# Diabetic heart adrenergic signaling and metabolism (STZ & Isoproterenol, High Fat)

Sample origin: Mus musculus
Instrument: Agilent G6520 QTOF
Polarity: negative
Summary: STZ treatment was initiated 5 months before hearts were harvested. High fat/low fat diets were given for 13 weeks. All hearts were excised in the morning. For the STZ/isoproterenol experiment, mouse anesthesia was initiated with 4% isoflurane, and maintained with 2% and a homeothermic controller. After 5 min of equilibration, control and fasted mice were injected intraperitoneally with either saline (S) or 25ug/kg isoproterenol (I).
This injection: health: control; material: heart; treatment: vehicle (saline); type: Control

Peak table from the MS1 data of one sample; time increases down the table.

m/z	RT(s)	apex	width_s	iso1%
665.047	1327	3.1e3	11	25
289.897	1327	8.2e2	17	-
306.063	1328	1.5e3	16	-
260.907	1328	9.8e2	29	-
288.898	1329	3.5e3	19	-
287.898	1329	1.2e3	13	-
335.888	1331	9.8e2	34	-
157.007	1332	9.1e2	7	-
195.899	1332	8.2e2	11	-
308.996	1333	1.9e3	7	-
386.972	1334	2.5e3	5	-
579.007	1335	1.8e3	8	-
125.017	1335	1.4e3	7	-
580.022	1337	8.1e2	28	-
134.030	1339	1.3e3	12	-
379.974	1339	1.3e3	10	-
212.990	1339	8.2e2	9	-
129.013	1340	4.4e3	14	-
377.979	1340	2.2e3	15	-
456.951	1340	1.4e3	18	-
154.987	1340	1.4e3	5	-
380.973	1340	1.2e3	14	-
196.028	1340	9.9e2	10	-
179.020	1340	9.9e2	11	-
172.996	1341	4.0e3	10	-
300.004	1341	1.9e3	12	-
147.022	1341	1.5e3	15	-
449.934	1341	1.4e3	15	-
410.066	1341	1.1e3	14	-
411.062	1342	3.0e3	13	-
85.024	1342	1.5e3	11	-
425.076	1342	1.3e3	14	-
452.932	1342	1.0e3	7	-
67.015	1342	8.0e2	12	-
619.998	1343	2.0e3	12	22
87.004	1343	1.3e3	13	-
742.044	1344	2.7e3	10	28
451.932	1344	1.6e3	17	-
417.080	1344	8.3e2	14	-
603.938	1345	1.2e3	106	-
335.885	1345	8.3e2	10	-
280.224	1346	9.2e2	121	-
528.907	1347	9.9e2	18	-
174.947	1349	1.4e3	11	-
272.871	1351	2.9e3	254	20
184.976	1352	9.8e2	8	-
176.036	1352	8.8e2	94	-
311.892	1356	8.3e2	10	-
116.953	1357	1.3e3	29	-
314.892	1358	9.7e2	20	-
259.909	1359	1.2e3	45	-
196.964	1360	9.9e2	6	-
282.241	1361	8.2e2	14	-
283.251	1365	1.8e3	42	-
168.982	1366	1.9e3	8	-
156.937	1366	1.3e3	34	-
324.931	1366	1.1e3	6	-
194.901	1368	3.3e3	45	-
293.879	1368	8.8e2	26	-
174.946	1369	1.7e3	43	-
306.061	1369	1.6e3	23	-
230.904	1371	8.9e2	20	-
314.895	1371	8.4e2	16	-
116.953	1372	1.4e3	6	-
366.874	1373	9.7e2	36	-
210.921	1375	2.3e3	133	-
196.895	1376	1.9e3	95	-
398.847	1378	8.7e2	66	-
311.894	1379	1.1e3	105	-
330.902	1380	8.3e2	14	-
440.854	1381	9.1e2	67	-
370.854	1382	8.9e2	41	-
176.035	1384	9.0e2	39	-
983.968	1386	1.3e3	168	-
234.911	1387	3.8e3	275	-
116.952	1388	1.7e3	57	-
156.937	1388	1.6e3	206	-
324.922	1390	2.6e3	10	-
78.955	1390	1.9e3	9	-
314.891	1390	9.5e2	32	-
168.973	1391	3.1e3	9	-
150.963	1391	1.2e3	7	-
402.897	1392	1.5e3	9	-
228.937	1392	1.1e3	6	-
246.947	1392	1.0e3	10	-
281.236	1394	2.6e3	60	-
294.876	1394	9.3e2	30	-
259.909	1395	1.4e3	73	-
194.897	1396	2.5e3	20	-
1040.002	1397	8.2e2	129	-
364.875	1399	2.0e3	60	-
194.924	1399	1.7e3	16	-
116.948	1399	1.1e3	8	-
713.144	1400	8.4e2	9	-
294.875	1401	8.0e2	15	-
257.913	1403	1.7e3	128	-
233.031	1403	9.7e2	8	-
230.903	1404	8.8e2	14	-
474.825	1405	8.8e2	54	-
330.900	1406	9.9e2	20	-
